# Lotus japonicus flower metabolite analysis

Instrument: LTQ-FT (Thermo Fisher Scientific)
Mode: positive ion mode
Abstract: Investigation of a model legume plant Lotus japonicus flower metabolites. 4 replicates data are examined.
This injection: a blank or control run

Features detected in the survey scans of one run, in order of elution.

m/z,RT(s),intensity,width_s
241.183,1333,1.6e4,2
322.295,1335,1.2e4,124
261.131,1335,4.3e3,10
240.179,1336,9.1e4,3
271.188,1339,1.8e4,2
207.157,1341,3.0e4,3
285.210,1345,1.7e4,63
271.186,1345,2.0e4,3
241.184,1346,1.5e4,3
207.159,1349,4.2e4,2
239.149,1349,3.0e4,2
296.270,1349,6.5e3,2
271.189,1352,1.6e4,3
241.184,1353,1.3e4,3
324.205,1354,9.9e3,2
271.188,1360,2.5e4,3
294.259,1361,1.5e4,25
240.180,1364,8.6e4,3
207.159,1370,3.4e4,3
213.017,1370,1.8e4,3
250.208,1371,1.5e4,3
437.346,1375,6.5e3,118
241.184,1377,4.4e3,8
207.159,1377,3.2e4,3
294.259,1378,1.4e4,32
392.287,1379,4.4e3,6
610.185,1383,5.1e3,98
250.210,1385,1.3e4,3
280.248,1387,5.5e3,22
240.181,1389,9.4e4,3
253.219,1389,1.6e4,3
252.211,1393,8.5e4,3
392.288,1393,4.1e3,6
284.180,1401,1.6e5,2
207.157,1404,3.7e4,2
250.209,1404,4.4e3,6
283.175,1408,7.7e4,9
330.236,1408,4.8e3,4
305.157,1409,4.9e4,5
328.227,1410,3.4e4,21
437.346,1411,4.6e3,10
256.175,1412,6.1e4,2
250.209,1414,4.7e3,10
280.248,1416,4.2e3,14
305.158,1421,7.7e4,4
330.235,1422,3.4e4,2
329.236,1422,9.9e4,16
284.178,1424,1.1e5,2
300.202,1424,3.0e5,16
328.228,1424,9.7e5,2
328.233,1427,8.6e5,15
284.180,1430,1.5e5,2
301.205,1431,6.4e4,15
284.177,1433,1.6e5,3
284.179,1437,1.7e5,2
250.208,1438,1.6e4,2
240.180,1439,7.9e4,2
207.157,1442,3.8e4,2
271.188,1443,1.9e4,2
240.182,1451,7.4e4,2
239.147,1455,2.2e4,2
240.180,1459,8.3e4,2
294.259,1462,1.4e4,41
207.159,1466,3.4e4,2
610.185,1468,4.9e3,28
239.150,1468,2.1e4,2
253.220,1470,1.4e4,3
224.186,1472,9.0e4,2
294.259,1474,1.4e4,8
240.180,1476,9.3e4,2
239.149,1477,2.2e4,2
305.157,1478,8.9e3,3
256.177,1487,5.2e4,3
294.259,1489,1.5e4,25
250.211,1489,1.4e4,3
241.185,1493,1.2e4,6
271.189,1504,1.7e4,2
322.295,1504,1.1e4,143
305.157,1505,7.5e3,3
240.181,1507,9.3e4,3
271.189,1507,1.8e4,4
610.184,1508,5.1e3,44
239.149,1516,1.6e4,3
464.373,1517,4.0e3,9
305.156,1519,8.4e3,3
207.160,1520,3.4e4,3
240.180,1521,8.1e4,3
392.288,1522,4.3e3,19
328.227,1522,4.0e3,3
239.148,1531,1.7e4,2
250.208,1532,1.3e4,2
271.188,1535,5.8e3,5
374.262,1535,1.3e4,3
285.211,1539,2.4e4,3
610.185,1540,4.2e3,5
283.174,1542,1.3e4,3
280.248,1542,6.2e3,13
240.180,1543,6.7e4,2
207.160,1543,3.7e4,2
349.184,1546,2.9e4,11
328.206,1547,9.6e4,2
372.259,1548,5.7e5,24
327.201,1548,4.2e4,23
373.255,1548,6.7e3,6
344.228,1549,3.6e5,25
250.209,1549,4.4e3,8
271.188,1549,4.2e3,9
328.205,1550,1.2e5,2
280.248,1550,5.6e3,4
346.231,1550,1.4e4,2
346.231,1554,1.1e4,2
284.200,1559,1.1e5,3
239.148,1559,1.7e4,2
240.181,1560,8.2e4,2
328.204,1562,1.1e5,5
328.227,1565,4.3e3,5
207.161,1569,3.7e4,2
207.160,1571,3.2e4,3
241.182,1572,1.4e4,3
328.226,1573,9.3e4,3
271.190,1574,1.6e4,2
238.202,1574,1.0e4,2
256.177,1575,4.0e4,3
296.269,1575,1.0e4,4
241.182,1576,1.0e4,3
372.254,1579,1.0e5,3
283.175,1582,5.2e3,60
207.158,1583,3.3e4,3
610.185,1585,4.7e3,41
285.210,1588,2.2e4,4
372.252,1591,4.1e3,3
224.184,1592,8.5e4,3
207.160,1592,4.3e4,3
207.158,1601,3.9e4,3
271.187,1601,1.5e4,3
301.206,1608,6.7e3,2
464.374,1614,5.1e3,30
344.222,1615,6.1e4,3
250.209,1615,1.4e4,3
240.182,1619,8.8e4,3
283.174,1627,8.4e3,3
301.206,1631,8.4e3,3
239.149,1632,2.0e4,3
610.184,1634,4.1e3,7
207.161,1642,3.5e4,3
271.188,1643,4.7e3,26
301.203,1649,9.1e3,2
250.210,1650,1.4e4,3
327.201,1652,4.9e3,6
238.201,1656,1.2e4,3
418.291,1658,1.0e4,6
393.210,1658,7.8e3,12
416.286,1659,2.8e5,18
388.254,1659,2.4e5,19
372.232,1659,5.8e4,2
390.258,1660,1.6e4,2
371.228,1662,2.8e4,15
271.187,1663,2.1e4,2
256.174,1665,3.1e4,3
416.276,1666,6.2e3,7
345.233,1669,8.8e3,6
240.181,1671,8.2e4,4
250.207,1671,1.5e4,3
207.159,1674,3.4e4,3
344.218,1674,5.2e4,4
239.147,1674,1.7e4,3
301.205,1679,6.5e3,3
296.271,1680,4.3e3,3
271.189,1680,1.7e4,3
610.185,1681,4.5e3,4
238.200,1682,1.8e4,3
301.205,1685,4.1e3,5
345.233,1688,9.8e3,3
238.201,1689,1.5e4,3
240.181,1690,9.3e4,3
239.149,1690,1.6e4,3
283.175,1692,9.9e3,3
301.206,1692,6.1e3,7
372.252,1694,3.6e4,2
610.186,1696,4.1e3,15
464.374,1698,4.0e3,8
280.248,1699,6.3e3,106
283.174,1700,1.2e4,3
464.373,1702,4.9e3,4
328.224,1704,6.7e4,3
271.187,1704,1.3e4,3
327.200,1704,5.9e3,3
238.202,1705,1.1e4,3
253.222,1707,1.9e4,3
256.175,1710,3.5e4,3
238.200,1711,1.1e4,3
327.201,1712,8.2e3,3
345.232,1713,7.5e3,11
296.272,1717,8.1e3,2
241.183,1719,1.2e4,4
306.264,1721,6.4e3,4
238.201,1722,1.3e4,3
241.185,1728,1.4e4,3
249.206,1729,6.2e4,190
240.179,1730,7.9e4,3
296.269,1732,9.6e3,3
271.190,1741,1.8e4,3
345.229,1743,8.1e3,3
296.273,1745,1.2e4,3
207.160,1750,4.2e4,2
256.177,1750,2.9e4,2
415.254,1753,8.1e3,11
432.280,1754,1.2e5,13
460.312,1754,1.2e5,13
345.233,1755,6.7e3,3
252.212,1756,7.4e4,3
464.373,1756,4.1e3,10
433.274,1757,2.7e4,3
296.272,1759,9.7e3,3
296.267,1761,1.1e4,4
239.150,1762,1.2e4,2
345.231,1763,8.8e3,3
250.211,1764,1.7e4,3
240.180,1767,8.5e4,3
241.185,1773,7.9e3,3
283.176,1775,6.9e3,4
464.374,1778,4.2e3,13
207.160,1781,3.9e4,3
345.229,1781,7.1e3,2
250.209,1788,1.7e4,3
284.207,1791,1.3e5,189
256.174,1792,3.5e4,3
283.175,1803,7.1e3,4
464.374,1810,4.1e3,19
207.160,1810,3.8e4,3
240.179,1816,8.9e4,3
250.208,1821,1.3e4,3
238.200,1823,1.1e4,3
296.266,1823,1.1e4,2
306.264,1825,4.2e3,7
238.201,1827,1.4e4,3
266.228,1832,4.2e3,22
224.186,1833,1.5e4,52
505.341,1836,9.5e3,11
476.307,1837,6.6e4,12
504.338,1838,3.6e4,12
266.228,1841,5.2e3,26
256.177,1842,4.7e4,3
239.149,1843,4.0e3,21
250.210,1844,1.6e4,3
250.211,1849,1.8e4,3
437.346,1851,7.3e3,319
207.161,1853,4.7e4,3
280.248,1856,7.5e3,249
345.234,1856,1.2e4,4
239.150,1861,1.3e4,3
504.338,1863,4.3e3,9
239.149,1865,4.0e3,14
240.182,1869,8.3e4,3
224.184,1870,1.1e5,3
460.312,1870,4.3e3,14
271.188,1871,1.7e4,3
373.263,1879,4.6e3,10
253.221,1880,2.1e4,3
256.175,1881,4.3e4,3
345.231,1884,6.1e3,9
271.186,1886,2.3e4,3
373.263,1886,4.1e3,5
256.177,1897,4.4e4,3
207.157,1903,4.1e4,3
296.270,1908,1.3e4,3
373.263,1908,4.9e3,18
239.148,1909,1.7e4,3
271.188,1910,2.2e4,3
241.184,1911,1.2e4,3
207.160,1912,3.4e4,3
520.333,1912,3.4e4,10
239.150,1913,1.6e4,3
548.364,1913,2.0e4,10
256.175,1915,3.9e4,3
207.159,1921,3.6e4,3
271.188,1922,2.6e4,3
239.149,1923,1.8e4,3
301.204,1924,6.1e3,4
327.199,1927,5.7e3,2
239.150,1929,1.9e4,5
345.229,1930,6.5e3,3
240.179,1937,8.9e4,3
207.158,1937,4.1e4,3
271.189,1940,2.2e4,3
296.270,1942,1.1e4,3
253.220,1943,2.1e4,5
373.263,1951,4.2e3,5
241.183,1956,1.8e4,2
239.149,1958,4.3e3,17
240.181,1959,8.4e4,3
271.189,1959,2.4e4,3
345.232,1960,5.8e3,6
266.228,1965,4.4e3,66
306.263,1967,6.9e3,3
306.264,1972,8.9e3,3
240.180,1974,9.2e4,3
280.248,1975,6.5e3,45
592.391,1979,9.7e3,9
207.161,1979,4.5e4,3
564.360,1980,2.6e4,10
306.264,1981,7.3e3,7
250.208,1985,1.8e4,3
328.226,1992,5.3e4,4
266.228,1992,4.9e3,32
301.204,1994,9.0e3,2
610.185,1994,6.1e3,87
295.262,2000,4.5e3,10
345.232,2001,5.3e3,4
301.207,2004,7.2e3,3
239.149,2006,4.0e3,7
240.180,2008,8.9e4,3
271.189,2013,2.6e4,3
306.263,2019,7.4e3,3
266.228,2020,4.4e3,23
280.248,2021,5.5e3,17
256.175,2022,4.8e4,3
240.180,2025,9.3e4,5
329.235,2025,1.2e4,3
239.150,2027,1.4e4,3
611.186,2028,5.4e3,9
295.262,2029,4.1e3,5
301.207,2035,5.8e3,6
345.231,2035,5.3e3,7
373.264,2039,4.1e3,8
250.210,2041,1.8e4,3
608.386,2041,1.9e4,10
636.418,2041,5.4e3,9
238.201,2042,9.3e3,3
392.288,2044,4.8e3,9
207.161,2046,4.4e4,3
250.211,2049,1.7e4,3
252.212,2051,1.0e5,4
250.210,2052,2.3e4,3
301.205,2053,5.7e3,6
296.273,2063,8.3e3,3
345.232,2065,7.3e3,3
240.180,2066,8.0e4,3
610.185,2078,6.5e3,228
345.231,2081,5.3e3,10
207.160,2082,4.9e4,3
301.205,2084,7.7e3,4
239.148,2086,1.5e4,3
296.271,2087,4.3e3,3
250.209,2089,2.1e4,3
306.265,2091,6.1e3,6
271.188,2093,3.6e4,3
238.202,2094,1.4e4,3
652.413,2096,1.3e4,9
392.288,2101,4.0e3,10
240.179,2102,7.9e4,3
306.264,2102,6.7e3,4
266.228,2102,6.2e3,72
432.280,2104,5.4e3,16
432.280,2110,4.8e3,7
240.179,2116,8.4e4,3
280.248,2117,7.7e3,9
239.149,2118,1.6e4,3
240.181,2124,8.3e4,3
240.180,2133,8.9e4,3
250.208,2133,1.7e4,3
345.232,2137,6.3e3,4
271.186,2139,3.1e4,3
696.439,2145,5.3e3,10
266.228,2148,4.3e3,3
432.280,2149,5.4e3,8
240.181,2158,7.9e4,3
301.207,2160,8.3e3,4
306.264,2161,7.3e3,3
392.287,2162,4.2e3,14
271.188,2164,2.9e4,2
239.148,2168,1.3e4,3
296.273,2170,1.2e4,3
266.228,2174,5.5e3,89
239.147,2179,1.2e4,3
301.205,2179,7.9e3,3
416.285,2180,4.4e3,24
345.231,2181,6.8e3,3
239.150,2190,1.5e4,3
271.188,2196,3.0e4,3
306.264,2198,4.2e3,12
256.175,2199,4.0e4,3
300.203,2200,5.8e4,3
432.280,2201,4.4e3,8
256.177,2205,4.5e4,3
240.179,2211,8.1e4,3
329.235,2214,1.1e4,3
271.187,2226,3.2e4,3
392.288,2229,4.6e3,22
256.174,2231,3.9e4,3
285.210,2231,2.2e4,4
324.208,2239,9.8e3,5
266.228,2245,4.6e3,27
240.179,2248,9.4e4,4
306.265,2249,8.6e3,3
241.184,2255,1.1e4,3
329.236,2258,1.2e4,5
240.181,2262,8.2e4,3
271.187,2263,2.3e4,3
256.175,2270,3.5e4,3
